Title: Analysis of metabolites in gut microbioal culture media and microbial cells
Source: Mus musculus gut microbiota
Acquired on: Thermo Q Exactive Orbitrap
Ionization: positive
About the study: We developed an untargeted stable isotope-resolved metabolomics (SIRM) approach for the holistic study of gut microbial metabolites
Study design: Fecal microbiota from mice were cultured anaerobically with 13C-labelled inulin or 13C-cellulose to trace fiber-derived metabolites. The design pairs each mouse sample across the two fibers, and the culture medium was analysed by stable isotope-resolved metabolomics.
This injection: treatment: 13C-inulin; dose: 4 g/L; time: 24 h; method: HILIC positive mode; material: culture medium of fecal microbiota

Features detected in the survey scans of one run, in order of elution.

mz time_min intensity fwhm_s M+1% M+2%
105.070 9.23 6.2e6 17 9 -
343.062 9.23 2.9e6 13 16 -
226.056 9.23 2.7e6 10 - -
218.149 9.23 2.4e6 16 - -
263.617 9.23 1.9e6 13 - -
214.129 9.23 1.8e6 10 - -
372.189 9.23 1.2e6 10 - -
287.171 9.23 1.2e6 17 - -
424.203 9.23 1.0e6 20 - -
478.107 9.23 9.7e5 21 - -
263.087 9.23 8.8e5 10 - -
235.128 9.23 8.7e5 13 - -
313.114 9.23 8.3e5 11 - -
299.036 9.25 7.9e6 10 9 12
121.069 9.25 6.8e6 11 - -
105.065 9.25 6.5e6 6 - -
124.079 9.25 6.4e6 9 - -
74.061 9.25 4.2e6 11 - -
262.613 9.25 2.4e6 13 - -
263.116 9.25 1.8e6 11 - -
77.071 9.25 1.6e6 10 - -
246.144 9.25 9.5e5 14 - -
247.140 9.25 9.2e5 10 - -
196.009 9.25 8.3e5 14 - -
257.096 9.28 5.2e6 10 - -
245.025 9.28 3.9e6 10 - -
236.104 9.28 3.0e6 11 - -
264.119 9.28 2.4e6 11 - -
302.134 9.28 2.3e6 19 - -
189.123 9.28 2.3e6 16 20 -
151.089 9.28 1.8e6 9 - -
524.219 9.28 1.2e6 14 - -
233.113 9.28 1.0e6 20 - -
262.112 9.28 9.4e5 9 - -
526.227 9.28 9.3e5 14 - -
355.160 9.28 8.5e5 16 - -
284.144 9.28 8.5e5 9 - -
483.255 9.30 8.1e6 16 25 -
274.103 9.30 7.9e6 11 12 -
152.093 9.30 6.8e6 11 - -
299.100 9.30 4.0e6 23 13 -
191.130 9.30 3.8e6 14 - -
389.166 9.30 1.9e6 17 - -
131.034 9.30 1.9e6 13 - -
265.122 9.30 1.3e6 14 - -
287.018 9.30 1.3e6 16 - -
278.080 9.30 1.1e6 23 - -
347.192 9.30 9.4e5 9 - -
283.103 9.30 8.8e5 13 - -
105.001 9.32 8.2e6 13 - -
104.062 9.32 6.7e6 14 - -
87.055 9.32 6.6e6 13 - -
86.052 9.32 5.7e6 14 - -
176.037 9.32 3.2e6 10 - -
106.069 9.32 2.5e6 14 - -
149.058 9.32 2.4e6 11 - -
88.058 9.32 2.2e6 14 - -
452.115 9.32 2.1e6 10 - -
454.130 9.32 1.9e6 11 - -
157.061 9.32 1.5e6 13 - -
267.097 9.32 1.4e6 10 - -
179.085 9.32 1.4e6 10 - -
244.092 9.32 1.2e6 17 - -
195.047 9.32 9.3e5 10 - -
219.097 9.32 8.5e5 34 - -
226.082 9.35 3.0e6 19 14 -
178.081 9.35 2.3e6 10 - -
192.133 9.35 2.3e6 14 - -
180.088 9.35 1.7e6 10 - -
236.160 9.35 1.3e6 9 - -
508.206 9.35 1.2e6 14 - -
181.091 9.35 8.8e5 7 - -
225.123 9.37 4.8e6 13 10 -
104.071 9.37 4.4e6 6 - -
150.106 9.37 1.8e6 13 - -
148.013 9.37 9.9e5 11 - -
174.087 9.37 9.7e5 13 - -
151.065 9.37 9.3e5 6 - -
241.129 9.37 9.1e5 11 - -
312.031 9.37 8.2e5 9 - -
119.090 9.40 6.5e6 6 - -
353.175 9.40 3.0e6 16 - -
567.195 9.40 2.5e6 9 29 -
613.183 9.40 2.3e6 9 27 -
403.175 9.40 1.4e6 14 23 -
594.207 9.40 1.2e6 10 - -
570.205 9.40 1.2e6 7 - -
569.202 9.40 9.4e5 9 - -
273.090 9.42 3.7e6 10 11 -
465.200 9.42 2.7e6 9 17 -
245.113 9.42 2.4e6 14 24 -
175.107 9.42 1.9e6 16 - -
475.181 9.42 1.9e6 10 - -
245.095 9.42 1.7e6 10 - -
220.081 9.42 1.4e6 11 - -
605.258 9.42 1.2e6 13 36 -
582.188 9.42 8.4e5 21 - -
230.113 9.44 3.3e6 13 15 -
258.984 9.44 2.8e6 9 - -
177.114 9.44 2.8e6 16 - -
